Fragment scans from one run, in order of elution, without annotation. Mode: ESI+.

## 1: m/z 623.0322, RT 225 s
BEGIN PEAKS
1. [393.9698, 24%]
2. [413.9760, 14%]
3. [415.9722, 15%]
4. [455.9874, 23%]
5. [475.9921, 23%]
6. [477.9888, 41%]
7. [540.0058, 100%]
8. [541.0088, 11%]
9. [558.0151, 31%]
10. [623.0320, 97%]
END PEAKS

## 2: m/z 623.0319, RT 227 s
BEGIN PEAKS
1. [331.9526, 14%]
2. [393.9699, 22%]
3. [413.9758, 15%]
4. [415.9721, 15%]
5. [455.9874, 22%]
6. [475.9937, 22%]
7. [477.9888, 39%]
8. [540.0060, 100%]
9. [558.0172, 34%]
10. [623.0324, 91%]
END PEAKS

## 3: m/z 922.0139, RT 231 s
BEGIN PEAKS
1. [181.0391, 5%]
2. [241.1044, 5%]
3. [245.1145, 5%]
4. [295.1099, 6%]
5. [301.0968, 5%]
6. [301.2062, 5%]
7. [413.2012, 5%]
8. [622.0274, 8%]
9. [761.0468, 5%]
10. [922.0143, 100%]
END PEAKS

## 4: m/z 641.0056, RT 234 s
BEGIN PEAKS
1. [165.0467, 7%]
2. [325.1467, 8%]
3. [335.2139, 8%]
4. [540.0349, 9%]
5. [601.9697, 9%]
6. [602.0218, 100%]
7. [603.0335, 17%]
8. [622.0217, 8%]
9. [639.2966, 8%]
10. [641.0117, 11%]
END PEAKS

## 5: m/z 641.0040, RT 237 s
BEGIN PEAKS
1. [209.0523, 9%]
2. [241.1165, 8%]
3. [418.3725, 8%]
4. [557.2431, 9%]
5. [582.0266, 8%]
6. [601.9511, 11%]
7. [602.0226, 100%]
8. [603.0314, 28%]
9. [622.0240, 9%]
10. [641.0052, 35%]
END PEAKS

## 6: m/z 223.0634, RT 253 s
BEGIN PEAKS
1. [133.0149, 30%]
2. [149.0220, 95%]
3. [156.9988, 33%]
4. [166.9887, 35%]
5. [167.9992, 58%]
6. [169.0402, 39%]
7. [191.0003, 100%]
8. [192.0017, 36%]
9. [207.0345, 87%]
10. [209.0145, 100%]
END PEAKS

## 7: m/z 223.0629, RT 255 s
BEGIN PEAKS
1. [149.0241, 84%]
2. [167.0532, 18%]
3. [169.0371, 34%]
4. [190.9996, 37%]
5. [193.0004, 20%]
6. [207.0338, 100%]
7. [208.0230, 22%]
8. [209.0126, 78%]
9. [210.0153, 22%]
10. [211.0100, 28%]
END PEAKS

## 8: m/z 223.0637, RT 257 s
BEGIN PEAKS
1. [149.0231, 94%]
2. [166.9899, 46%]
3. [167.9891, 28%]
4. [169.0400, 36%]
5. [191.0051, 56%]
6. [207.0343, 100%]
7. [208.0346, 34%]
8. [209.0152, 87%]
9. [210.0174, 24%]
10. [214.9888, 25%]
END PEAKS

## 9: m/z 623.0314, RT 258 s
BEGIN PEAKS
1. [331.9541, 16%]
2. [393.9715, 23%]
3. [413.9759, 15%]
4. [415.9731, 13%]
5. [455.9870, 20%]
6. [475.9933, 24%]
7. [477.9895, 40%]
8. [540.0063, 100%]
9. [558.0169, 34%]
10. [623.0303, 93%]
END PEAKS

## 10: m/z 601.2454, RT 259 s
BEGIN PEAKS
1. [213.0736, 16%]
2. [217.1136, 8%]
3. [257.1036, 11%]
4. [385.1481, 42%]
5. [386.1526, 8%]
6. [411.1319, 10%]
7. [411.1620, 13%]
8. [429.1771, 8%]
9. [455.1960, 10%]
10. [601.2493, 100%]
END PEAKS

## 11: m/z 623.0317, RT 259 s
BEGIN PEAKS
1. [331.9531, 14%]
2. [393.9706, 22%]
3. [413.9770, 15%]
4. [415.9729, 17%]
5. [455.9887, 21%]
6. [475.9936, 21%]
7. [477.9901, 41%]
8. [540.0069, 100%]
9. [558.0162, 35%]
10. [623.0334, 92%]
END PEAKS

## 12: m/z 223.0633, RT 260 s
BEGIN PEAKS
1. [149.0251, 100%]
2. [166.9766, 14%]
3. [168.0002, 20%]
4. [169.0306, 23%]
5. [171.0130, 13%]
6. [191.0030, 23%]
7. [207.0329, 77%]
8. [208.0545, 14%]
9. [209.0166, 48%]
10. [210.0111, 13%]
END PEAKS

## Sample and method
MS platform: maXis
Sample: run type: blank; method: C18 reversed phase, ESI positive, maXis Q-TOF
Data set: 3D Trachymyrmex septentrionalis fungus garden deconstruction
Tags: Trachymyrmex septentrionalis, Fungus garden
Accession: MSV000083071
